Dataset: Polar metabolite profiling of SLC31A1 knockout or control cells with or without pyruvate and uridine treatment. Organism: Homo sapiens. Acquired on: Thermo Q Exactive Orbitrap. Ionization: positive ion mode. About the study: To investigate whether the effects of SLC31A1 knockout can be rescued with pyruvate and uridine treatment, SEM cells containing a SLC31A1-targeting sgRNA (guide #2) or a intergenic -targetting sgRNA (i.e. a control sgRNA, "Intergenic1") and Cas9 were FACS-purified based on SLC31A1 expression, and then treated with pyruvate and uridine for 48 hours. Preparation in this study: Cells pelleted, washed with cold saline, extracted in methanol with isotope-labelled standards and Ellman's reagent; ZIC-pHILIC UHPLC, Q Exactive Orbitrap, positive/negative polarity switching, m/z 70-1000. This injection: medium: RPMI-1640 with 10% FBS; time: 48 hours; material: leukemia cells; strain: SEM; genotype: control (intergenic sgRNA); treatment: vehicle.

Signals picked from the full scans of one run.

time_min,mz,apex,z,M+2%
11.86,193.134,3.6e4,-,-
11.86,207.062,3.3e4,-,-
11.86,205.155,2.9e4,-,-
11.89,297.056,2.9e5,1,11
11.89,317.048,2.4e5,1,-
11.89,827.918,1.9e5,3,-
11.89,363.066,1.7e5,-,-
11.89,370.096,1.1e5,-,-
11.89,490.140,1.1e5,-,-
11.89,455.023,8.5e4,-,-
11.89,827.752,7.7e4,-,-
11.89,375.052,6.3e4,-,-
11.89,345.050,6.1e4,-,-
11.89,152.092,4.5e4,-,-
11.89,236.998,3.8e4,-,-
11.89,240.142,3.5e4,-,-
11.89,243.026,3.2e4,-,-
11.89,301.066,3.2e4,-,-
11.89,521.075,3.2e4,-,-
11.89,206.055,2.7e4,-,-
11.89,245.066,2.6e4,-,-
11.92,710.073,3.2e5,-,-
11.92,828.086,2.2e5,-,-
11.92,710.359,1.3e5,-,-
11.92,993.301,1.3e5,1,-
11.92,993.702,1.3e5,-,-
11.92,710.502,1.0e5,-,-
11.92,994.104,7.7e4,-,-
11.92,352.086,7.0e4,-,-
11.92,516.119,6.6e4,-,-
11.92,274.041,5.4e4,-,-
11.92,602.155,5.2e4,-,-
11.92,621.690,4.5e4,-,-
11.92,567.116,3.6e4,-,-
11.92,636.159,3.6e4,-,-
11.92,491.103,3.2e4,-,-
11.92,435.978,2.9e4,-,-
11.92,143.082,2.6e4,-,-
11.94,828.420,1.6e5,-,-
11.94,455.102,1.1e5,-,-
11.94,709.643,1.0e5,-,-
11.94,993.903,9.7e4,-,-
11.94,585.128,7.7e4,-,-
11.94,250.988,6.9e4,-,-
11.94,427.107,6.2e4,-,-
11.94,830.587,5.2e4,-,-
11.94,175.181,4.2e4,-,-
11.94,475.107,3.8e4,-,-
11.94,184.070,3.7e4,-,-
11.94,320.000,3.6e4,-,-
11.94,607.111,3.5e4,-,-
11.94,172.116,3.3e4,-,-
11.94,646.142,3.0e4,-,-
11.94,420.084,2.5e4,-,-
11.97,993.502,1.8e5,-,-
11.97,828.753,7.0e4,-,-
11.97,362.082,4.7e4,-,-
11.97,618.146,4.4e4,-,-
11.97,189.179,4.3e4,-,-
11.97,304.023,3.8e4,-,-
11.97,906.002,3.7e4,-,-
11.97,333.086,2.8e4,-,-
11.97,362.984,2.8e4,-,-
11.97,332.060,2.7e4,-,-
11.97,373.016,2.5e4,-,-
11.99,709.786,2.1e5,-,-
11.99,357.042,2.0e5,-,-
11.99,398.994,1.1e5,-,-
11.99,621.314,9.1e4,-,-
11.99,341.002,7.7e4,-,-
11.99,337.076,7.3e4,-,-
11.99,322.992,6.4e4,-,-
11.99,269.029,5.4e4,-,-
11.99,266.050,4.5e4,-,-
11.99,315.033,3.1e4,-,-
11.99,429.087,3.0e4,-,-
11.99,493.059,2.9e4,-,-
11.99,156.138,2.5e4,-,-
11.99,415.084,2.4e4,-,-
12.02,488.124,1.6e5,1,-
12.02,406.096,1.3e5,-,-
12.02,606.083,1.0e5,-,-
12.02,621.565,4.8e4,-,-
12.02,621.189,4.6e4,-,-
12.02,536.007,3.7e4,-,-
12.02,397.097,3.3e4,-,-
12.02,398.091,3.0e4,-,-
12.02,204.087,2.6e4,-,-
12.04,243.965,7.0e4,-,-
12.04,493.080,6.9e4,-,-
12.04,292.988,5.9e4,-,-
12.04,191.139,5.1e4,-,-
12.04,284.991,4.8e4,-,-
12.04,379.024,3.0e4,-,-
12.04,649.096,2.9e4,-,-
12.04,87.092,2.9e4,-,-
12.07,483.991,1.8e5,-,-
12.07,320.060,1.3e5,-,-
12.07,546.989,4.2e4,-,-
12.07,462.035,3.4e4,-,-
12.07,830.506,3.4e4,-,-
12.07,460.203,2.9e4,-,-
12.07,556.148,2.6e4,-,-
12.07,174.113,2.5e4,-,-
12.09,405.043,2.1e5,-,-
12.09,342.042,5.8e4,-,-
12.09,157.170,4.8e4,-,-
12.09,213.087,3.1e4,-,-
12.09,515.102,3.1e4,-,-
12.09,237.196,2.6e4,-,-
12.12,399.091,2.1e5,-,-
12.12,382.077,1.5e5,-,-
12.12,208.045,7.0e4,-,-
12.12,505.959,6.6e4,-,-
12.12,468.097,6.4e4,-,-
12.12,404.047,6.3e4,-,-
12.12,427.025,5.3e4,-,-
12.12,383.060,3.7e4,-,-
12.12,577.100,2.6e4,-,-
12.15,463.071,1.9e5,1,-
12.15,381.081,4.3e4,-,-
12.15,539.121,3.5e4,-,-
12.15,554.132,3.3e4,-,-
12.15,387.033,3.3e4,-,-
12.15,578.135,3.1e4,-,-
12.15,433.038,2.7e4,-,-
12.15,365.050,2.7e4,-,-
12.17,501.028,3.8e4,-,-
12.17,344.048,3.5e4,-,-
12.17,473.090,3.3e4,-,-
12.17,321.044,3.2e4,-,-
12.17,305.050,2.8e4,-,-
12.17,473.053,2.8e4,-,-
12.17,377.010,2.7e4,-,-
12.17,467.100,2.5e4,-,-
12.20,328.074,1.7e5,-,-
12.20,485.053,1.7e5,1,-
12.20,519.097,4.2e4,-,-
12.20,429.024,2.7e4,-,-
12.22,560.124,4.6e4,-,-
12.22,489.086,4.1e4,-,-
12.22,508.129,3.4e4,-,-
12.22,732.179,2.8e4,-,-
12.22,830.587,2.7e4,-,-
12.22,89.071,2.7e4,-,-
12.22,343.026,2.4e4,-,-
12.25,423.016,6.7e4,-,-
12.25,327.032,3.3e4,-,-
12.25,387.053,2.5e4,-,-
12.27,189.160,1.9e5,-,-
12.27,531.098,3.7e4,-,-
12.27,367.049,3.1e4,-,-
12.27,393.065,2.9e4,-,-
12.30,397.087,1.0e5,-,-
12.30,433.059,5.5e4,-,-
12.30,396.091,3.5e4,-,-
12.30,503.103,2.5e4,-,-
12.32,601.123,6.5e4,-,-
12.35,450.087,4.8e4,-,-
12.35,623.102,3.2e4,-,-
12.35,386.109,2.6e4,-,-
12.35,559.089,2.4e4,-,-
12.38,405.064,4.9e4,-,-
12.38,630.147,3.9e4,-,-
12.38,280.113,3.6e4,-,-
12.38,595.112,3.1e4,-,-
12.38,541.103,2.5e4,-,-
12.40,424.100,1.4e5,-,-
12.40,453.087,9.3e4,-,-
12.40,498.109,6.9e4,-,-
12.40,584.143,4.2e4,-,-
12.40,154.050,2.6e4,-,-
12.40,635.103,2.5e4,-,-
12.43,427.046,2.4e4,-,-
12.45,409.058,4.4e4,-,-
12.45,528.119,3.0e4,-,-
12.48,446.094,1.8e5,1,-
12.48,475.069,9.5e4,1,-
12.48,429.063,3.9e4,-,-
12.48,402.043,3.1e4,-,-
12.48,162.961,3.0e4,-,-
12.48,473.032,2.9e4,-,-
12.48,172.097,2.6e4,-,-
12.50,116.071,3.6e5,1,-
12.50,339.054,3.1e5,1,-
12.50,115.087,8.7e4,-,-
12.50,341.002,5.6e4,-,-
12.50,384.112,5.5e4,-,-
12.50,445.058,5.3e4,-,-
12.50,445.097,5.2e4,-,-
12.50,423.076,4.6e4,-,-
12.50,177.039,4.4e4,-,-
12.50,411.053,4.3e4,-,-
12.50,377.010,4.1e4,-,-
12.50,549.109,3.8e4,-,-
12.50,463.121,3.4e4,-,-
12.50,589.100,3.1e4,-,-
12.50,511.091,3.1e4,-,-
12.50,540.101,2.7e4,-,-
12.50,830.504,2.5e4,-,-
